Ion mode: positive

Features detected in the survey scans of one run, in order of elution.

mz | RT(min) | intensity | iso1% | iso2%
1482.659 | 17.68 | 2.1e1 | - | -
313.234 | 17.68 | 2.0e1 | - | -
649.642 | 17.69 | 6.1e1 | - | -
617.578 | 17.69 | 6.1e1 | - | -
643.581 | 17.69 | 5.8e1 | - | -
675.657 | 17.69 | 5.3e1 | - | -
446.890 | 17.69 | 3.4e1 | - | -
854.809 | 17.69 | 2.4e1 | - | -
714.670 | 17.70 | 4.8e1 | 51 | -
242.924 | 17.70 | 3.4e1 | - | -
748.751 | 17.70 | 2.8e1 | - | -
543.454 | 17.70 | 2.6e1 | - | -
633.612 | 17.71 | 7.2e1 | - | -
704.693 | 17.71 | 5.7e1 | - | -
575.526 | 17.71 | 5.6e1 | - | -
512.509 | 17.71 | 5.2e1 | - | -
598.507 | 17.71 | 3.8e1 | - | -
712.666 | 17.71 | 3.8e1 | - | -
687.650 | 17.71 | 3.6e1 | - | -
480.453 | 17.71 | 3.2e1 | - | -
1217.784 | 17.71 | 2.6e1 | - | -
1210.711 | 17.71 | 2.5e1 | - | -
940.776 | 17.71 | 1.8e1 | - | -
534.502 | 17.72 | 7.1e1 | - | -
732.733 | 17.72 | 3.3e1 | - | -
1414.676 | 17.72 | 2.1e1 | - | -
1285.769 | 17.72 | 2.0e1 | - | -
784.743 | 17.72 | 1.2e1 | - | -
645.594 | 17.72 | 6.7e1 | - | -
537.511 | 17.72 | 5.5e1 | - | -
698.649 | 17.72 | 4.5e1 | - | -
938.760 | 17.72 | 3.9e1 | - | -
504.453 | 17.72 | 3.5e1 | - | -
717.707 | 17.72 | 3.0e1 | - | -
740.830 | 17.72 | 1.9e1 | - | -
591.554 | 17.73 | 7.3e1 | - | -
692.695 | 17.73 | 6.5e1 | - | -
496.487 | 17.73 | 5.0e1 | - | -
421.337 | 17.73 | 3.2e1 | - | -
855.827 | 17.73 | 2.2e1 | - | -
500.517 | 17.73 | 2.1e1 | - | -
841.779 | 17.73 | 1.8e1 | - | -
1518.676 | 17.73 | 1.5e1 | - | -
706.706 | 17.74 | 6.1e1 | - | -
656.605 | 17.74 | 5.9e1 | - | -
518.467 | 17.74 | 4.2e1 | - | -
523.496 | 17.74 | 4.0e1 | - | -
726.676 | 17.74 | 3.3e1 | - | -
549.503 | 17.75 | 5.5e1 | - | -
539.527 | 17.75 | 5.3e1 | - | -
670.631 | 17.75 | 4.8e1 | - | -
547.489 | 17.75 | 4.5e1 | - | -
585.486 | 17.75 | 4.0e1 | - | -
530.832 | 17.75 | 3.1e1 | - | -
517.445 | 17.75 | 3.0e1 | - | -
786.792 | 17.75 | 2.5e1 | - | -
752.705 | 17.75 | 2.1e1 | - | -
1059.765 | 17.75 | 1.5e1 | - | -
678.672 | 17.76 | 7.4e1 | - | -
553.543 | 17.76 | 6.5e1 | - | -
563.531 | 17.76 | 6.1e1 | - | -
570.586 | 17.76 | 4.7e1 | - | -
533.475 | 17.76 | 4.3e1 | - | -
401.936 | 17.76 | 4.2e1 | - | -
571.504 | 17.76 | 3.7e1 | - | -
544.474 | 17.76 | 3.4e1 | - | -
507.462 | 17.76 | 3.2e1 | - | -
521.479 | 17.76 | 3.2e1 | - | -
631.590 | 17.77 | 6.9e1 | - | -
577.543 | 17.77 | 6.8e1 | - | -
520.484 | 17.77 | 6.1e1 | - | -
665.660 | 17.77 | 6.0e1 | - | -
572.507 | 17.77 | 5.7e1 | - | -
700.653 | 17.77 | 5.3e1 | - | -
569.581 | 17.77 | 4.7e1 | - | -
498.501 | 17.77 | 4.4e1 | - | -
599.511 | 17.77 | 3.9e1 | - | -
689.674 | 17.77 | 3.8e1 | - | -
685.437 | 17.77 | 3.5e1 | - | -
603.558 | 17.78 | 7.3e1 | - | -
526.533 | 17.78 | 7.2e1 | - | -
553.552 | 17.78 | 7.2e1 | - | -
567.562 | 17.78 | 6.7e1 | - | -
694.709 | 17.78 | 4.9e1 | - | -
579.559 | 17.78 | 7.3e1 | - | -
603.550 | 17.78 | 6.6e1 | - | -
652.664 | 17.78 | 6.5e1 | - | -
551.528 | 17.78 | 5.3e1 | - | -
645.606 | 17.78 | 5.3e1 | - | -
663.665 | 17.78 | 4.6e1 | - | -
664.676 | 17.79 | 7.1e1 | - | -
105.956 | 17.79 | 3.5e1 | - | -
486.824 | 17.80 | 6.3e1 | - | -
626.643 | 17.80 | 4.2e1 | - | -
107.963 | 17.82 | 6.2e1 | - | -
103.507 | 17.82 | 5.4e1 | - | -
201.977 | 17.83 | 4.8e1 | - | -
274.863 | 17.83 | 7.2e1 | - | -
139.926 | 17.83 | 5.4e1 | - | -
183.963 | 17.83 | 5.4e1 | - | -
